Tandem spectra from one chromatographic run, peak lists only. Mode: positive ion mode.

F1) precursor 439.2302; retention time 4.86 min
over 60%: 280.1313 | 25 to 60%: 281.1327	437.1872 | 5 to 25%: 130.9763	167.0359	185.0526	213.0489	224.0665	229.1394	262.1249	303.1096	308.1299	397.1765 | up to 5%: 171.0456

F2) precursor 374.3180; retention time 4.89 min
over 60%: 255.2173 | 25 to 60%: 130.9765 | 5 to 25%: 148.9884	167.0013	176.9885	223.0295	256.2190	358.1863 | up to 5%: 343.1618

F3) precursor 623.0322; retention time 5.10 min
over 60%: 540.0043	623.0318 | 25 to 60%: 477.9860	558.0151 | 5 to 25%: 289.9316	331.9425	351.9503	393.9636	413.9720	415.9673	455.9833	457.9786	475.9886	541.0052 | up to 5%: 291.9257	395.9611

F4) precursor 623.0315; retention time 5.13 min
over 60%: 540.0043	623.0319 | 25 to 60%: 477.9855	558.0171 | 5 to 25%: 289.9307	331.9444	351.9519	393.9636	413.9706	415.9665	455.9821	475.9886	541.0078 | up to 5%: 290.9168	329.9478	457.9796

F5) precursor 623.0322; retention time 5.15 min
over 60%: 540.0045	623.0315 | 25 to 60%: 477.9855	558.0152 | 5 to 25%: 289.9326	331.9437	351.9522	353.9480	393.9645	413.9714	415.9676	455.9832	457.9793	475.9897	541.0062 | up to 5%: 290.9155	291.9273	311.9366	329.9492

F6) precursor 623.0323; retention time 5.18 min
over 60%: 540.0040	623.0313 | 25 to 60%: 393.9637	477.9858	558.0155 | 5 to 25%: 287.9343	289.9306	290.9151	331.9438	351.9521	413.9700	415.9668	455.9828	457.9774	475.9901	541.0073 | up to 5%: 269.9251	291.9283	333.9386	353.9458	395.9607	478.9870

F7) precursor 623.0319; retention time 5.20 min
over 60%: 540.0038	623.0314 | 25 to 60%: 477.9852	558.0144 | 5 to 25%: 289.9315	290.9150	331.9439	351.9514	353.9460	393.9640	395.9586	413.9710	415.9664	455.9818	457.9778	475.9902	541.0069 | up to 5%: 125.9668	329.9478	373.9561	559.0175

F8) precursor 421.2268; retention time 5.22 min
over 60%: 321.1333	421.2261 | 25 to 60%: 130.9768	146.9585	148.9901	221.0385 | 5 to 25%: 98.9460	112.9627	114.0992	141.0632	167.0012	203.0257	217.0787	223.0303	322.1383	331.9453	393.9666	419.1784

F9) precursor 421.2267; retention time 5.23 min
over 60%: 421.2273 | 25 to 60%: 130.9762	146.9579	148.9892	221.0398	321.1341 | 5 to 25%: 98.9453	112.9660	114.1013	134.9700	167.0022	203.0278	205.0237	221.0755	223.0323	322.1385	393.9636	413.9617	419.1802

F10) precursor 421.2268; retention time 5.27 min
over 60%: 130.9766	148.9890 | 25 to 60%: 167.0024	393.9641	421.2243 | 5 to 25%: 98.9450	105.0444	146.9573	211.1258	221.0394	254.9140	297.9754	415.9673

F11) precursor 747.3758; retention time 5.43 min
over 60%: 747.3772 | up to 5%: 195.0653	211.0637	223.0346	315.0966	353.1533	433.2082	461.2141	489.2843	490.2873	518.2781	519.2827	534.2816	538.2986	566.2354	568.2753	569.2640	570.2839	603.5377	691.3229	730.3741	731.3757

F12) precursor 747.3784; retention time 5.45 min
over 60%: 747.3779 | up to 5%: 194.9859	195.0654	211.0639	315.0926	353.1467	489.2778	517.2731	518.2875	519.2844	537.3003	538.3152	566.2437	568.2798	569.2968	584.2606	585.2584	603.5344	604.5399	691.3132	730.3719	731.3801

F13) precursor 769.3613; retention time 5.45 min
over 60%: 769.3589 | 5 to 25%: 556.2562	558.2809	574.2706	751.3412	751.3778	752.3544	753.3577	754.3580

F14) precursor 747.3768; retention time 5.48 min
over 60%: 747.3757 | 5 to 25%: 537.2977 | up to 5%: 194.9830	195.0683	211.0618	455.1997	518.2776	568.2889	576.5135	603.5359	692.3231	693.3101	730.3785

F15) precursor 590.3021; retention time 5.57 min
over 60%: 311.2841 | 5 to 25%: 244.0706	312.2870	510.3423 | up to 5%: 313.2951	547.2867	590.3054

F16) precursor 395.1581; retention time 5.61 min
over 60%: 395.1597 | up to 5%: 393.2008

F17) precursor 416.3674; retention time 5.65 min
over 60%: 132.0764	311.2839 | 5 to 25%: 133.0802	150.0882	312.2888	313.2969	416.3641 | up to 5%: 114.0640	119.0596

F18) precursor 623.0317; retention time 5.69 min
over 60%: 540.0040	623.0320 | 25 to 60%: 475.9899	477.9854	558.0139 | 5 to 25%: 289.9312	291.9279	331.9435	351.9525	393.9646	413.9695	415.9665	455.9833	457.9788	541.0055 | up to 5%: 269.9241	290.9150	311.9362	329.9495	353.9482	373.9572	395.9589

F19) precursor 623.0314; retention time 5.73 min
over 60%: 540.0048	623.0316 | 25 to 60%: 477.9853	558.0145 | 5 to 25%: 331.9439	351.9518	393.9641	413.9702	415.9673	455.9823	457.9798	475.9869	541.0048 | up to 5%: 289.9316	395.9602	478.9810

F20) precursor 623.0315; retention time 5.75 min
over 60%: 540.0037	623.0315 | 25 to 60%: 477.9854	558.0150 | 5 to 25%: 289.9323	331.9445	351.9506	353.9478	373.9573	393.9636	413.9708	415.9660	455.9834	457.9802	475.9895	541.0052 | up to 5%: 269.9256	274.9189	329.9489	559.0165

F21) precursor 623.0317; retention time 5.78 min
over 60%: 540.0043	623.0314 | 25 to 60%: 477.9854	558.0142 | 5 to 25%: 289.9307	331.9445	351.9512	393.9637	413.9720	415.9655	455.9839	457.9795	475.9899	541.0079 | up to 5%: 269.9230	287.9352	290.9144	291.9256	309.9379	353.9477	373.9579	395.9570

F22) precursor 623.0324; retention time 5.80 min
over 60%: 540.0037	623.0320 | 25 to 60%: 477.9857	558.0145 | 5 to 25%: 289.9309	331.9443	351.9519	393.9641	413.9703	415.9680	455.9822	457.9800	475.9908	541.0045 | up to 5%: 290.9154	291.9277	353.9470	373.9567

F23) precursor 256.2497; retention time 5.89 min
over 60%: 256.2488 | 5 to 25%: 88.0444	102.0636 | up to 5%: 107.0574	116.0789	130.9766	214.2107	229.0485

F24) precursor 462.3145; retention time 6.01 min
over 60%: 462.3153 | 5 to 25%: 350.1819 | up to 5%: 299.0478	460.3034

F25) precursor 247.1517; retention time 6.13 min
over 60%: 124.0611 | 25 to 60%: 148.0646 | 5 to 25%: 98.0321	107.0322	120.0548	154.0517	165.0929 | up to 5%: 125.0647

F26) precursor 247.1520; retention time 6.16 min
over 60%: 124.0610 | 5 to 25%: 107.0324	120.0537	125.0642	148.0632	154.0500	165.0935 | up to 5%: 118.0482	153.0415

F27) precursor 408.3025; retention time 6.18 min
over 60%: 250.1628 | 25 to 60%: 164.0840	178.1007 | 5 to 25%: 80.9861	93.9965	95.0036	108.0132	122.0309	136.0473	150.0664	151.0733	179.1053	192.1169	206.1320	221.1576	248.1498	251.1663	266.1577 | up to 5%: 152.0442	156.9763	207.1353	406.2830

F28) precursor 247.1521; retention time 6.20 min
over 60%: 124.0611 | 5 to 25%: 120.0557	125.0627	148.0625	154.0483	165.0931

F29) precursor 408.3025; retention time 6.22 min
over 60%: 250.1631 | 25 to 60%: 178.1002	206.1335 | 5 to 25%: 80.9864	93.9960	136.0465	150.0647	164.0826	192.1156	221.1567	248.1500	251.1645	266.1586	267.1639 | up to 5%: 108.0123	122.0294	179.0999	236.1462

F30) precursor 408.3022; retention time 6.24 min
over 60%: 250.1647 | 25 to 60%: 150.0657	164.0825	178.1006 | 5 to 25%: 80.9864	93.9973	108.0134	126.9980	136.0479	151.0674	192.1174	206.1335	220.1497	221.1555	236.1445	248.1486	251.1674	266.1609 | up to 5%: 122.0305	137.0526	152.0457	179.1081

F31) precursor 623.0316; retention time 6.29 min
over 60%: 540.0042	623.0316 | 25 to 60%: 477.9855	558.0150 | 5 to 25%: 289.9299	331.9447	351.9510	393.9628	413.9701	415.9659	455.9828	457.9768	475.9902	541.0054 | up to 5%: 269.9233	287.9338	311.9369	333.9392	353.9470	373.9558	391.9684	395.9591

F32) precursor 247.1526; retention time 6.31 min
over 60%: 124.0612 | 25 to 60%: 148.0632 | 5 to 25%: 107.0327	120.0528	125.0651	154.0532	165.0925	189.0990

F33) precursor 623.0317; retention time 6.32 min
over 60%: 540.0035	623.0320 | 25 to 60%: 477.9849	558.0159 | 5 to 25%: 287.9354	289.9312	331.9438	351.9520	353.9451	393.9627	413.9693	415.9666	455.9822	457.9775	475.9887	541.0054 | up to 5%: 269.9230	290.9154	329.9496	373.9554	478.9816

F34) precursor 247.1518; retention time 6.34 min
over 60%: 124.0613 | 25 to 60%: 148.0636 | 5 to 25%: 107.0315	120.0541	154.0514	165.0935 | up to 5%: 70.0319	125.0566	153.0421

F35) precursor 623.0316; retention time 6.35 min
over 60%: 540.0040	623.0312 | 25 to 60%: 477.9865	558.0156 | 5 to 25%: 289.9311	291.9273	331.9439	351.9513	373.9568	393.9640	413.9698	415.9670	455.9825	475.9890	541.0066 | up to 5%: 269.9231	287.9358	290.9157	311.9376	329.9485	353.9511	457.9772

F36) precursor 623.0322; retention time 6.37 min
over 60%: 540.0043	623.0321 | 25 to 60%: 393.9635	477.9858	558.0144 | 5 to 25%: 269.9240	289.9319	331.9445	351.9522	413.9711	415.9674	455.9845	457.9809	475.9897	541.0062 | up to 5%: 125.9661	290.9152	291.9264	329.9501	333.9413	353.9453	373.9568

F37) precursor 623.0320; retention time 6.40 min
over 60%: 540.0041	623.0316 | 25 to 60%: 477.9851	558.0144 | 5 to 25%: 269.9225	289.9324	291.9276	331.9454	351.9510	353.9487	393.9631	413.9709	415.9662	455.9821	457.9796	475.9893	541.0076 | up to 5%: 125.9656	287.9350	333.9391	373.9564	395.9590

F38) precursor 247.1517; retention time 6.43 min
over 60%: 124.0609 | 25 to 60%: 148.0647 | 5 to 25%: 98.0306	107.0325	120.0542	154.0491	165.0897 | up to 5%: 189.0959

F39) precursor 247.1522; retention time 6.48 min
over 60%: 124.0613 | 5 to 25%: 98.0312	107.0322	120.0548	148.0631	154.0517	165.0925 | up to 5%: 83.0294	125.0647	149.0654	174.1052

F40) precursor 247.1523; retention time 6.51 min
over 60%: 124.0614 | 5 to 25%: 107.0304	120.0538	125.0662	148.0641	154.0510	165.0917 | up to 5%: 83.0277	98.0305

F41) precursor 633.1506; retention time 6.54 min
over 60%: 633.1501 | up to 5%: 149.0208	180.0808	194.9839	223.0467	224.0505	225.0293	285.0008	286.0020	299.0518	301.0462	355.0565	357.0580	361.0202	631.4786

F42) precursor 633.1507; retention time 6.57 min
over 60%: 633.1499 | up to 5%: 73.0143	194.9817	223.0457	224.0478	225.0445	227.0227	266.9850	284.9935	285.9958	286.9984	298.0763	299.0530	300.0522	301.0476	302.0462	355.0621	356.0612	357.0591	358.0587	359.0216	361.0180

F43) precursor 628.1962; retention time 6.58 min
over 60%: 299.0501	355.0612 | 25 to 60%: 223.0480	225.0273	284.9972	356.0625	357.0594 | 5 to 25%: 167.0352	224.0463	226.0258	266.9837	281.0388	285.9966	297.0725	300.0473	301.0471	359.0191	360.0186	371.0940	373.0888	429.0807	625.0360

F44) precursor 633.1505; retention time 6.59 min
over 60%: 633.1503 | up to 5%: 73.0120	149.0228	194.9849	223.0455	224.0446	225.0406	227.0233	281.0382	283.0423	284.9994	286.0023	286.9953	299.0551	300.0495	301.0460	355.0607	356.0633	357.0608	358.0587	361.0164	373.0886

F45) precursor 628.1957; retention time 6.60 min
over 60%: 355.0624 | 25 to 60%: 223.0475	225.0279	284.9966	299.0494	356.0627 | 5 to 25%: 73.0137	224.0475	266.9868	281.0412	282.0404	285.9962	286.9932	297.0695	300.0506	357.0596	359.0189	360.0189	371.0923	372.0920	429.0815	625.0339

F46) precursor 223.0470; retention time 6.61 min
over 60%: 190.9810	207.0169	208.9958 | 25 to 60%: 210.9927 | 5 to 25%: 150.9994

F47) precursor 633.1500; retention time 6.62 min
over 60%: 633.1504 | 5 to 25%: 357.0609 | up to 5%: 194.9812	223.0468	225.0227	225.0451	266.9825	281.0371	284.9992	286.9962	299.0494	300.0517	301.0537	355.0638	356.0644	359.0491	631.4866

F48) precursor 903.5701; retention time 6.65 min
over 60%: 903.5699 | up to 5%: 305.9682	845.5253	901.5424	901.6389

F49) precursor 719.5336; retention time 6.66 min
over 60%: 187.0406	194.9842 | 25 to 60%: 385.2516 | 5 to 25%: 81.0385	109.0745	127.0135	135.0927	145.0246	176.9704	188.0454	189.0446	205.1795	223.1901	225.2052	299.2466	386.2527	523.4700	551.4987	575.5052	577.5208	578.5163	717.4724

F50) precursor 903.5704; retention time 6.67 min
over 60%: 903.5693 | up to 5%: 523.4678	845.5156	901.5554

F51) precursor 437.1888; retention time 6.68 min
over 60%: 437.1881

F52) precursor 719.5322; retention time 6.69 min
over 60%: 187.0402	194.9838 | 25 to 60%: 577.5168 | 5 to 25%: 95.0564	123.0918	127.0138	145.0246	195.9920	205.1741	223.1891	241.2014	299.2486	385.2489	386.2559	523.4681	524.4717	551.4992	575.5024	576.5002	578.5231	717.3755	717.4698

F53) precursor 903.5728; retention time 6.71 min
over 60%: 903.5691 | up to 5%: 305.9703	739.4559	901.5566

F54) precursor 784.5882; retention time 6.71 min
over 60%: 184.0538 | 5 to 25%: 781.2025	782.2004	784.5851 | up to 5%: 185.0558	207.9816	603.5349

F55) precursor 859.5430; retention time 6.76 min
over 60%: 859.5433 | up to 5%: 283.0079	495.2985	601.5184	602.5208	603.5478	857.1949

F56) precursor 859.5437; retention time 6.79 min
over 60%: 859.5414 | up to 5%: 283.0064	601.5218	603.5435	740.4496

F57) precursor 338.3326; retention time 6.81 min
over 60%: 83.0540	95.0559	97.0718	100.0465	109.0737	135.0924	149.1093 | 25 to 60%: 69.0361	79.0222	81.0382	93.0404	97.0358	107.0570	111.0531	111.0895	114.0640	121.0750	125.0703	128.0824	163.1271	303.2932	338.3320

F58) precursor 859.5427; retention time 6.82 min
over 60%: 859.5427 | up to 5%: 283.0031	604.5358	857.1967

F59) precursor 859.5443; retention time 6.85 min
over 60%: 859.5424 | 5 to 25%: 857.1899 | up to 5%: 283.0037	601.5126	603.5281	857.5309

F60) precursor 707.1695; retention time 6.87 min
over 60%: 707.1698 | 5 to 25%: 537.4851 | up to 5%: 167.0350	223.0468	225.0271	225.0442	227.0201	284.9957	285.9966	286.9921	299.0477	300.0475	301.0456	355.0593	356.0574	357.0606	359.0165	361.0138	431.0830	437.1790	704.5020	705.3718

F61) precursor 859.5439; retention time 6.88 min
over 60%: 859.5436 | 5 to 25%: 283.0038	857.1935 | up to 5%: 252.8616	602.5240	603.5347	857.6716

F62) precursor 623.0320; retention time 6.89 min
over 60%: 540.0044	623.0317 | 25 to 60%: 477.9852	558.0150 | 5 to 25%: 289.9321	331.9445	351.9525	393.9648	413.9716	415.9662	455.9842	457.9797	475.9897	541.0073 | up to 5%: 269.9232	287.9348	290.9163	329.9488	333.9410	353.9454	373.9573	395.9605

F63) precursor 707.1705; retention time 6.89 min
over 60%: 707.1704 | up to 5%: 194.9849	223.0463	224.0482	225.0446	283.0388	284.9988	286.9976	299.0477	300.0556	301.0469	355.0641	356.0607	357.0601	359.0198	360.0153	361.0219	371.0942	373.0896	431.0908	537.4898	538.4904

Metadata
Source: Micrococcus sp.
Acquired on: impact HD
Preparation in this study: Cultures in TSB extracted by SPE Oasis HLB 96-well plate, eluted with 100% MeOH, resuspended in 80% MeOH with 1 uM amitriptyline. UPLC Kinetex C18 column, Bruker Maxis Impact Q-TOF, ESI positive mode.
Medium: TSB
Extract: SPE HLB, 100% MeOH elution
Setting: human skin isolate
Material: culture extract of skin isolate
Project: Human Skin Microbiome Isolates
